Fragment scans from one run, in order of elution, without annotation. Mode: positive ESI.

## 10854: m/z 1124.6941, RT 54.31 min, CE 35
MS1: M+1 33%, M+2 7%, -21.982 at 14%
995.540 → 79
1038.549 → 37
1065.705 → 307
1066.578 → 999
1067.538 → 38
1096.683 → 37
1105.788 → 67
1106.673 → 258

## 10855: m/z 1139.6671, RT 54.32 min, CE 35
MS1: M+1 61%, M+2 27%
1010.472 → 53
1053.547 → 32
1081.523 → 999
1082.609 → 43
1111.595 → 32
1121.569 → 356

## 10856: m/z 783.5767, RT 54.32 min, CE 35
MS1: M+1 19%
502.329 → 634
503.482 → 466
520.421 → 165
521.326 → 319
555.142 → 262
656.838 → 194
670.306 → 286
737.341 → 999
755.249 → 292
765.514 → 211

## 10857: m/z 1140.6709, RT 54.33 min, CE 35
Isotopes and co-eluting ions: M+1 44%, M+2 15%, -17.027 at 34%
1011.532 → 39
1054.622 → 36
1081.553 → 737
1082.580 → 999
1112.641 → 36
1121.614 → 252
1122.594 → 411

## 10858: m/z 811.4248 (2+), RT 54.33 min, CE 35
666.337 → 109
680.245 → 388
680.960 → 110
722.975 → 125
736.929 → 999
788.591 → 170
793.631 → 87
1164.501 → 77
1165.525 → 152
1222.497 → 71

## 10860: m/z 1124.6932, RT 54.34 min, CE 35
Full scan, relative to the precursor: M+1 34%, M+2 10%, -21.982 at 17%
995.561 → 74
1038.693 → 32
1065.519 → 132
1066.529 → 999
1067.542 → 54
1096.645 → 34
1106.526 → 308

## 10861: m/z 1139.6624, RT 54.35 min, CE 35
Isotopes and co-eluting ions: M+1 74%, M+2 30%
1010.543 → 33
1053.514 → 41
1081.560 → 999
1082.567 → 34
1121.548 → 416

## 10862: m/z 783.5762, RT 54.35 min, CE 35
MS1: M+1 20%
476.196 → 253
502.471 → 999
503.407 → 681
520.352 → 787
521.376 → 278
554.709 → 272
559.530 → 326
723.902 → 194
737.119 → 457
765.562 → 410

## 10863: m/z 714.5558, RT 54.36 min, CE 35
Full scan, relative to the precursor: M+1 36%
393.031 → 83
516.398 → 103
534.221 → 229
549.430 → 147
573.521 → 827
599.449 → 131
657.618 → 93
669.167 → 180
696.255 → 999
705.877 → 76

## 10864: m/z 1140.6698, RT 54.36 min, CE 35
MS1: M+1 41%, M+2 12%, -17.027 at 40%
1011.619 → 45
1054.539 → 31
1081.558 → 611
1082.559 → 999
1112.583 → 42
1121.567 → 228
1122.586 → 422

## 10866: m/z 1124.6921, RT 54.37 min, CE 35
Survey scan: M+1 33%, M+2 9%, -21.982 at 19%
994.724 → 40
995.606 → 62
1038.638 → 43
1065.573 → 331
1066.582 → 999
1067.580 → 42
1096.592 → 38
1105.762 → 83
1106.650 → 237

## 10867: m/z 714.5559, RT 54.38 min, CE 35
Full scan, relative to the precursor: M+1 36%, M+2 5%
445.865 → 101
502.717 → 154
534.402 → 500
548.523 → 118
560.928 → 102
573.518 → 811
599.542 → 193
668.712 → 123
696.423 → 999
697.327 → 142

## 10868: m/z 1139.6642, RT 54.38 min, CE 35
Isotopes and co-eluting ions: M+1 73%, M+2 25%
1010.509 → 44
1081.511 → 999
1082.700 → 32
1121.571 → 411

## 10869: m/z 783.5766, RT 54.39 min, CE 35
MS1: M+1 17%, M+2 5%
318.374 → 238
502.396 → 286
503.378 → 999
520.516 → 342
558.560 → 358
559.182 → 150
611.361 → 186
723.449 → 269
737.300 → 562
768.490 → 143

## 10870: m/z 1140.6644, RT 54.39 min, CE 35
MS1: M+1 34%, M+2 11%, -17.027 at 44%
1011.592 → 36
1081.552 → 408
1082.564 → 999
1121.568 → 141
1122.548 → 432

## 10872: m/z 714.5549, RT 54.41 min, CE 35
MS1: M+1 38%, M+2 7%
307.166 → 60
511.431 → 66
516.405 → 84
534.244 → 305
548.897 → 69
554.378 → 86
573.435 → 420
599.603 → 106
657.767 → 91
696.297 → 999

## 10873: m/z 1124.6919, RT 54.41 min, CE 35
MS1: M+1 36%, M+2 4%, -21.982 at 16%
994.527 → 30
995.534 → 90
1038.706 → 37
1065.746 → 438
1066.650 → 999
1067.571 → 39
1096.623 → 40
1105.786 → 96
1106.620 → 270

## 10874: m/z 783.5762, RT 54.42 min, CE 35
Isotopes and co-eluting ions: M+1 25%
447.445 → 79
462.513 → 338
502.327 → 257
503.191 → 88
521.429 → 164
533.429 → 104
737.351 → 999
751.500 → 92
760.614 → 96
763.620 → 138

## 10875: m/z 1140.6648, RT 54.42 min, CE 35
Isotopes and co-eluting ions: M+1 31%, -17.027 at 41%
1010.598 → 43
1011.613 → 39
1081.593 → 999
1082.575 → 882
1121.588 → 365
1122.544 → 364

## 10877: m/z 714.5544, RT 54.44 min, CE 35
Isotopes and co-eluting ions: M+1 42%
516.666 → 43
534.348 → 205
548.849 → 60
572.976 → 124
573.586 → 184
652.553 → 51
696.277 → 999

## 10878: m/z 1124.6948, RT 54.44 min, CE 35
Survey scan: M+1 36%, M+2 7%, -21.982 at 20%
995.609 → 66
1038.641 → 34
1065.669 → 314
1066.590 → 999
1067.703 → 39
1096.714 → 42
1105.828 → 65
1106.640 → 241

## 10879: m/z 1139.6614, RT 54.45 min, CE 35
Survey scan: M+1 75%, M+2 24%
1010.553 → 32
1053.534 → 32
1081.521 → 999
1121.565 → 406

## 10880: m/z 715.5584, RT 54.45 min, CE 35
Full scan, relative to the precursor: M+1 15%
393.012 → 103
441.696 → 50
535.280 → 145
535.953 → 70
553.118 → 121
574.505 → 213
602.898 → 57
621.073 → 67
696.629 → 82
697.420 → 999

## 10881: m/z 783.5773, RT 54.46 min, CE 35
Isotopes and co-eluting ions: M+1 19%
462.361 → 238
502.427 → 275
512.433 → 157
521.275 → 652
555.500 → 155
558.658 → 156
693.059 → 163
736.195 → 168
737.195 → 999
759.989 → 164

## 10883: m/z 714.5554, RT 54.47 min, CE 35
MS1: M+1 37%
534.301 → 205
551.815 → 30
573.496 → 217
599.450 → 48
696.325 → 999
697.305 → 85

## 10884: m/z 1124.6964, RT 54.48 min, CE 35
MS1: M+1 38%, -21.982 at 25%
995.597 → 70
1038.653 → 37
1065.810 → 148
1066.605 → 999
1067.670 → 35
1096.527 → 36
1106.597 → 250

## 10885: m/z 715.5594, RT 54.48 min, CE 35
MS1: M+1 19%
433.923 → 43
459.217 → 58
534.366 → 106
535.347 → 183
552.421 → 67
574.408 → 323
629.578 → 40
695.895 → 83
697.323 → 999
698.149 → 55

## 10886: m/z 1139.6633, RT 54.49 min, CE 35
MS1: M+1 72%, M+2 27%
1010.515 → 42
1053.620 → 38
1081.536 → 999
1121.569 → 370

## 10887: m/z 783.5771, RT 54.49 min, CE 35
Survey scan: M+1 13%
502.429 → 176
503.389 → 329
520.473 → 135
521.437 → 143
528.358 → 216
554.533 → 199
558.846 → 176
563.327 → 117
737.317 → 999
765.872 → 108

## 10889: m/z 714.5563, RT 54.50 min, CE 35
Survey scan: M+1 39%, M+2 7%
501.734 → 32
534.407 → 223
573.406 → 166
668.661 → 32
696.261 → 999
697.462 → 73

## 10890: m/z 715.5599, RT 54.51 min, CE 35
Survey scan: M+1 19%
486.797 → 59
535.307 → 94
551.986 → 108
566.263 → 74
574.413 → 237
589.004 → 64
601.573 → 66
696.737 → 599
697.493 → 999
698.343 → 84

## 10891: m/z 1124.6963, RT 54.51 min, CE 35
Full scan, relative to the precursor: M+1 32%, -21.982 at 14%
995.544 → 86
1038.621 → 37
1065.739 → 415
1066.617 → 999
1067.629 → 43
1096.679 → 38
1105.704 → 90
1106.621 → 273

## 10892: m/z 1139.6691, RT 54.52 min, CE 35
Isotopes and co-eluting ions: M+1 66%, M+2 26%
1010.478 → 36
1081.532 → 999
1082.465 → 48
1121.550 → 356

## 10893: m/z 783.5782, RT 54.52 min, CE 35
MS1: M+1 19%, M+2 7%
502.386 → 819
503.454 → 742
520.387 → 360
521.426 → 395
671.359 → 251
673.074 → 194
737.007 → 609
737.626 → 999
746.817 → 249
765.484 → 258

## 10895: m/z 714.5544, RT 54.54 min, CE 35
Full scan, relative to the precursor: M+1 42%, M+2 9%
534.279 → 213
573.488 → 187
696.273 → 999
697.082 → 31

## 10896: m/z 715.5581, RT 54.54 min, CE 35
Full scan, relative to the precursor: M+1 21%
273.172 → 40
534.668 → 99
535.537 → 253
553.562 → 37
574.515 → 93
600.589 → 35
659.378 → 49
696.460 → 85
697.338 → 999
699.639 → 56

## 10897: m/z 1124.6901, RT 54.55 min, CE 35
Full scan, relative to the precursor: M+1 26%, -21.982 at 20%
995.665 → 65
1038.566 → 33
1066.451 → 999
1067.581 → 41
1096.582 → 35
1106.610 → 249

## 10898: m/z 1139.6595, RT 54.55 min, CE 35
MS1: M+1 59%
1010.635 → 41
1053.619 → 35
1081.553 → 999
1082.514 → 34
1111.613 → 30
1121.611 → 381

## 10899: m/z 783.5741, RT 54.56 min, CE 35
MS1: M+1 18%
425.916 → 314
502.299 → 534
503.374 → 510
520.337 → 280
521.399 → 249
553.792 → 298
555.243 → 157
736.648 → 515
737.258 → 999
765.661 → 233

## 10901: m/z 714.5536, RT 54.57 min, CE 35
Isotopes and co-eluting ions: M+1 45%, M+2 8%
534.359 → 231
573.630 → 81
696.311 → 999

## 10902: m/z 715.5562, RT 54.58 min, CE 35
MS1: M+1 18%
517.572 → 50
534.452 → 90
535.439 → 174
554.081 → 34
574.442 → 186
635.242 → 35
669.605 → 42
696.569 → 253
697.407 → 999
705.937 → 37

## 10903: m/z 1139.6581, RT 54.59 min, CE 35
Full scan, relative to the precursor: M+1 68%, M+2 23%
1010.502 → 38
1053.601 → 36
1081.589 → 999
1082.536 → 39
1121.539 → 407

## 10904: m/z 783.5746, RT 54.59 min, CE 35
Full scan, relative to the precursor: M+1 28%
433.481 → 77
502.369 → 473
503.417 → 447
520.326 → 465
521.381 → 280
574.244 → 110
737.384 → 999
751.525 → 152
765.466 → 118
767.032 → 237

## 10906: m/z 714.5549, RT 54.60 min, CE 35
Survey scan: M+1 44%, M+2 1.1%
534.413 → 288
552.192 → 57
573.444 → 125
695.808 → 92
696.432 → 999

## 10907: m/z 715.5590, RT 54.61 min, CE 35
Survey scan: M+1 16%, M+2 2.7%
410.414 → 37
517.193 → 34
527.947 → 32
534.733 → 48
535.421 → 182
574.506 → 99
588.863 → 35
696.793 → 180
697.501 → 999

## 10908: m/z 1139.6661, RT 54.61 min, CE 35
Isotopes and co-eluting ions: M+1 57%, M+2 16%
1010.514 → 42
1053.591 → 33
1081.522 → 999
1082.562 → 37
1121.592 → 379

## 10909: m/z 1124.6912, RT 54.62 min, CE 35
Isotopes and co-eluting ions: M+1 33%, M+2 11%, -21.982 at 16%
995.633 → 54
1038.609 → 35
1065.598 → 144
1066.580 → 999
1067.620 → 39
1096.617 → 42
1105.948 → 53
1106.618 → 235

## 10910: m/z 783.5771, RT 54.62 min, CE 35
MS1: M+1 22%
502.470 → 94
503.075 → 237
503.708 → 263
520.300 → 88
521.563 → 104
621.717 → 77
736.689 → 170
737.414 → 999
764.640 → 76
765.316 → 86

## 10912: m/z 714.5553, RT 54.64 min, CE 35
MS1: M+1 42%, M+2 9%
516.389 → 40
534.412 → 253
551.971 → 62
573.339 → 102
695.802 → 99
696.424 → 999

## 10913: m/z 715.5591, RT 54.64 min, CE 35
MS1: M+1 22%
464.444 → 55
534.988 → 203
535.673 → 67
553.331 → 118
558.658 → 70
574.460 → 154
589.531 → 44
597.914 → 73
657.894 → 44
697.257 → 999

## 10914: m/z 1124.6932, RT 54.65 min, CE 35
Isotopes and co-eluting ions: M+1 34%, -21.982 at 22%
994.658 → 32
995.601 → 83
1038.627 → 45
1065.742 → 568
1066.613 → 999
1067.625 → 44
1096.604 → 37
1105.594 → 98
1106.581 → 278

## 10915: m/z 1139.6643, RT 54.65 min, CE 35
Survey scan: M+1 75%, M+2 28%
1010.542 → 36
1081.548 → 999
1082.701 → 41
1121.590 → 353

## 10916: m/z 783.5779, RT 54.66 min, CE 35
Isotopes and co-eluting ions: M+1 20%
243.222 → 83
319.247 → 88
502.370 → 485
503.294 → 168
519.820 → 118
520.742 → 96
521.547 → 134
737.190 → 999
737.870 → 149
763.185 → 142

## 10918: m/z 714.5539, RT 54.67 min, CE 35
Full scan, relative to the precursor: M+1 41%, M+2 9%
516.373 → 58
534.340 → 260
551.872 → 34
573.363 → 81
589.152 → 34
696.304 → 999

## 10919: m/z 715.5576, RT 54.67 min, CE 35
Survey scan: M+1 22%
398.848 → 55
498.346 → 73
535.240 → 158
551.985 → 40
574.518 → 207
588.729 → 48
590.561 → 68
597.461 → 46
675.314 → 45
697.322 → 999

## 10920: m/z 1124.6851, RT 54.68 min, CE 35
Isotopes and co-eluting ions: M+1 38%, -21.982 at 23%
995.564 → 68
1038.580 → 50
1065.782 → 143
1066.596 → 999
1067.575 → 45
1096.556 → 47
1106.549 → 297

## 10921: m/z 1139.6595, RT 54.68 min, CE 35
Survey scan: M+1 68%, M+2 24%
1010.566 → 41
1053.518 → 32
1081.517 → 999
1082.527 → 40
1111.603 → 31
1121.560 → 415

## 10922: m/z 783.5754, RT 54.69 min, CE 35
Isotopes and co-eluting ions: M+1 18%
502.190 → 179
503.296 → 205
520.591 → 104
521.473 → 99
549.254 → 89
719.614 → 46
724.479 → 58
736.874 → 104
737.496 → 999
765.637 → 130

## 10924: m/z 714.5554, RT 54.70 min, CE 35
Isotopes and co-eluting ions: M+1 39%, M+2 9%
516.506 → 59
534.340 → 316
552.433 → 37
573.380 → 100
588.979 → 46
696.322 → 999

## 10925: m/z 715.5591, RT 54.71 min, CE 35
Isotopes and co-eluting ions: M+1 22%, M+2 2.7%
271.024 → 62
503.551 → 72
535.265 → 373
574.420 → 248
589.576 → 147
599.304 → 243
621.636 → 61
688.314 → 64
697.331 → 999
698.518 → 82

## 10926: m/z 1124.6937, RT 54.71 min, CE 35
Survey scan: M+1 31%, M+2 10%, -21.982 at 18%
995.596 → 74
1038.644 → 33
1065.587 → 270
1066.596 → 999
1067.561 → 34
1096.582 → 38
1105.795 → 76
1106.619 → 234

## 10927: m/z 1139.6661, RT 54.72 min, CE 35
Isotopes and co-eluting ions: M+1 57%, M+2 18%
1010.644 → 37
1081.543 → 999
1082.501 → 42
1121.551 → 338

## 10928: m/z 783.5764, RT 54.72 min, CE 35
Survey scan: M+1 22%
502.407 → 106
503.388 → 106
520.557 → 191
521.518 → 118
555.612 → 80
559.131 → 68
609.306 → 65
719.127 → 102
736.397 → 180
737.219 → 999

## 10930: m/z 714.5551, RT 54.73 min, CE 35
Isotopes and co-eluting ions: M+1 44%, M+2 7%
516.455 → 31
534.301 → 265
573.498 → 156
695.843 → 81
696.452 → 999

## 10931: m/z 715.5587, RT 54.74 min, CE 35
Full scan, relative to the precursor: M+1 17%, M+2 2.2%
395.788 → 117
534.828 → 68
535.581 → 90
574.522 → 82
590.005 → 382
591.814 → 78
597.846 → 79
599.556 → 103
603.695 → 76
697.303 → 999

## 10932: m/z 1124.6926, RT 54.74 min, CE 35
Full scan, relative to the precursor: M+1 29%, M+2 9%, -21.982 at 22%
995.605 → 97
1038.612 → 34
1066.019 → 409
1066.646 → 999
1067.643 → 37
1096.611 → 50
1106.575 → 326

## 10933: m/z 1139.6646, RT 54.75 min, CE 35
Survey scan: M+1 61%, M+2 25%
1010.573 → 41
1081.552 → 999
1082.581 → 38
1121.548 → 411

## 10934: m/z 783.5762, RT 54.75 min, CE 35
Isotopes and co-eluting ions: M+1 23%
502.341 → 156
503.330 → 49
520.543 → 120
521.358 → 81
554.782 → 122
719.213 → 61
737.252 → 999
737.978 → 65
765.219 → 119
767.698 → 120

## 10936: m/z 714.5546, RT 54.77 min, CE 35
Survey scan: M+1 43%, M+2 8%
534.393 → 197
552.134 → 35
573.465 → 67
696.356 → 999

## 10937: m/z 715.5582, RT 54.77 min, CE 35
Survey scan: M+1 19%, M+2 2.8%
535.414 → 95
552.859 → 55
553.552 → 59
574.530 → 175
589.736 → 214
590.459 → 122
599.242 → 168
618.572 → 33
679.537 → 41
697.258 → 999

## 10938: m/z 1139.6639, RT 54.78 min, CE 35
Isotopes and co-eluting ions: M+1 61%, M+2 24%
1010.511 → 42
1081.550 → 999
1082.630 → 34
1121.561 → 375

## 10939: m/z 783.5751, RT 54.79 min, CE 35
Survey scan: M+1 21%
434.268 → 75
502.191 → 299
503.395 → 148
520.438 → 136
521.240 → 192
554.475 → 75
599.584 → 75
737.303 → 999
763.825 → 145
768.755 → 70

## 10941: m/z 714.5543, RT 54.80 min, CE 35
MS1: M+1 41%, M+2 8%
534.365 → 214
573.369 → 52
696.298 → 999

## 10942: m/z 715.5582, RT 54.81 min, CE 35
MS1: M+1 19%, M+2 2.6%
503.278 → 67
535.008 → 178
574.457 → 153
589.672 → 88
590.416 → 99
600.364 → 58
679.740 → 52
696.802 → 79
697.454 → 999
698.591 → 61

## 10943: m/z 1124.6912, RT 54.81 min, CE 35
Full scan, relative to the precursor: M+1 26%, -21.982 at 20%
995.663 → 66
1038.683 → 42
1065.828 → 253
1066.624 → 999
1067.623 → 43
1096.457 → 55
1106.596 → 291

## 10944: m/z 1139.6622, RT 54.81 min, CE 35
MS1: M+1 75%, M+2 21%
1010.527 → 44
1053.599 → 31
1081.512 → 999
1082.569 → 40
1111.642 → 34
1121.558 → 375

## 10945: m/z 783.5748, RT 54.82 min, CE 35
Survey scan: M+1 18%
502.317 → 792
503.544 → 375
520.361 → 288
521.365 → 283
554.040 → 160
670.384 → 117
714.992 → 109
736.385 → 220
737.308 → 999
765.316 → 189

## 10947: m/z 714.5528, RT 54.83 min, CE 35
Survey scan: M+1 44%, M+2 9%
534.421 → 370
552.010 → 36
573.360 → 62
589.012 → 43
695.825 → 47
696.429 → 999

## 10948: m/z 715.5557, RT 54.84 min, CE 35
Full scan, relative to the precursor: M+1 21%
377.412 → 107
384.232 → 80
517.365 → 87
535.379 → 342
574.590 → 209
589.237 → 139
598.008 → 80
598.790 → 141
669.377 → 63
697.386 → 999

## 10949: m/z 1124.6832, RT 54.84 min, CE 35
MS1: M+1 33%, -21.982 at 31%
995.595 → 69
1038.572 → 51
1065.833 → 267
1066.648 → 999
1067.701 → 32
1096.644 → 34
1105.760 → 47
1106.608 → 273

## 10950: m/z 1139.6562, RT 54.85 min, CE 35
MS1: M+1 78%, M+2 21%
1010.571 → 44
1053.589 → 36
1081.513 → 999
1082.587 → 36
1121.577 → 380

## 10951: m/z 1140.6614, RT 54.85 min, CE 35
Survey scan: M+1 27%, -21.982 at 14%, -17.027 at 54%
1010.493 → 37
1011.478 → 37
1054.644 → 32
1081.527 → 780
1082.535 → 999
1121.586 → 258
1122.580 → 426

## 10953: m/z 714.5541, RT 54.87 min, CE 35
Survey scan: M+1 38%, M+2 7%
516.463 → 30
534.419 → 256
552.108 → 45
573.337 → 89
588.824 → 41
696.322 → 999

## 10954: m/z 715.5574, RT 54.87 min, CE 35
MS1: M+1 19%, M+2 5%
534.429 → 88
535.290 → 416
574.224 → 333
589.123 → 77
590.239 → 302
597.504 → 130
622.844 → 76
687.404 → 93
696.685 → 211
697.397 → 999

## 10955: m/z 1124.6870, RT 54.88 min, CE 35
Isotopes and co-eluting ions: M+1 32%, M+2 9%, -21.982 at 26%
995.529 → 76
1038.605 → 42
1065.773 → 199
1066.592 → 999
1067.567 → 49
1096.540 → 44
1105.749 → 32
1106.610 → 256

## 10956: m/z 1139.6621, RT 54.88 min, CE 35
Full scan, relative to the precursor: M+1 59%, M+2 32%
1010.504 → 45
1053.537 → 35
1081.501 → 999
1082.546 → 33
1121.554 → 390

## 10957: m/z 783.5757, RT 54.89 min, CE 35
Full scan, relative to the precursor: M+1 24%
452.378 → 68
502.173 → 66
503.221 → 135
514.481 → 73
521.111 → 117
558.886 → 125
573.681 → 46
700.464 → 48
737.394 → 999
770.716 → 72

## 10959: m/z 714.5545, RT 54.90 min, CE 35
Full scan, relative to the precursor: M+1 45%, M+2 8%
534.371 → 204
573.469 → 91
696.344 → 999

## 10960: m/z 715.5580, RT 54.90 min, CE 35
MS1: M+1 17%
503.347 → 73
535.403 → 216
541.345 → 63
552.978 → 79
574.452 → 395
590.068 → 107
599.430 → 178
683.232 → 54
697.301 → 999
698.099 → 76

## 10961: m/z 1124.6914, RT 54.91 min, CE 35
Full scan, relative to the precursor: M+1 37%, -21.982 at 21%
995.668 → 70
1038.602 → 37
1065.758 → 135
1066.609 → 999
1067.657 → 56
1096.533 → 41
1106.554 → 251

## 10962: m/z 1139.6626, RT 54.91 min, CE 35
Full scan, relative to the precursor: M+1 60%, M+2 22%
1010.573 → 37
1081.542 → 999
1082.589 → 50
1111.538 → 31
1121.559 → 378

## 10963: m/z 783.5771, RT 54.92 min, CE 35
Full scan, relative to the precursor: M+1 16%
503.518 → 218
520.177 → 364
521.424 → 165
553.771 → 137
558.745 → 193
708.022 → 240
737.172 → 999
737.822 → 229
763.347 → 106
764.793 → 107

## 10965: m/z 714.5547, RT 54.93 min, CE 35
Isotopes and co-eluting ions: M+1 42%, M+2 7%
534.279 → 281
552.115 → 38
573.515 → 96
589.082 → 30
599.368 → 30
696.324 → 999
697.697 → 34

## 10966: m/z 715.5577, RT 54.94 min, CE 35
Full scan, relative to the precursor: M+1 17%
535.227 → 241
574.468 → 234
588.727 → 157
589.729 → 102
590.337 → 71
598.592 → 62
642.495 → 42
669.182 → 53
696.708 → 109
697.358 → 999

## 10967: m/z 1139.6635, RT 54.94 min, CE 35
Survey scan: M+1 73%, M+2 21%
1010.434 → 37
1053.546 → 33
1081.544 → 999
1082.631 → 50
1111.616 → 40
1121.532 → 386

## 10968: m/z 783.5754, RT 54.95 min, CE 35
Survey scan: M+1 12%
453.538 → 55
503.103 → 407
521.402 → 152
554.265 → 100
558.961 → 258
644.608 → 211
655.713 → 60
737.317 → 999
763.349 → 213
765.608 → 103

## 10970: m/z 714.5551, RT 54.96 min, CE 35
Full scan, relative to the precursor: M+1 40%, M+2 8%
533.841 → 39
534.479 → 172
573.315 → 171
696.372 → 999
697.381 → 49

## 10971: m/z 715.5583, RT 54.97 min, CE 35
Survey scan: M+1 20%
534.937 → 145
550.082 → 89
553.091 → 60
559.051 → 56
574.514 → 318
588.996 → 94
589.982 → 51
599.338 → 49
669.739 → 61
697.310 → 999

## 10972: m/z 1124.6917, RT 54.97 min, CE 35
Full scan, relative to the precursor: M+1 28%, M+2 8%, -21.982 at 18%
994.665 → 34
995.551 → 68
1038.595 → 38
1065.759 → 421
1066.635 → 999
1067.638 → 32
1096.708 → 36
1105.650 → 69
1106.624 → 277

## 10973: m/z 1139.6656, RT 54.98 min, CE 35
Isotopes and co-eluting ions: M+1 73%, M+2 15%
1010.466 → 40
1081.505 → 999
1082.604 → 57
1121.606 → 376

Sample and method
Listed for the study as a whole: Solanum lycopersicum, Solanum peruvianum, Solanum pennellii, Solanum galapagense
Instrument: LTQ-FT (Thermo Fisher Scientific)
Sample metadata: tissue: fruit; organism: Solanum habrochaites; cultivar: LA1777
Project: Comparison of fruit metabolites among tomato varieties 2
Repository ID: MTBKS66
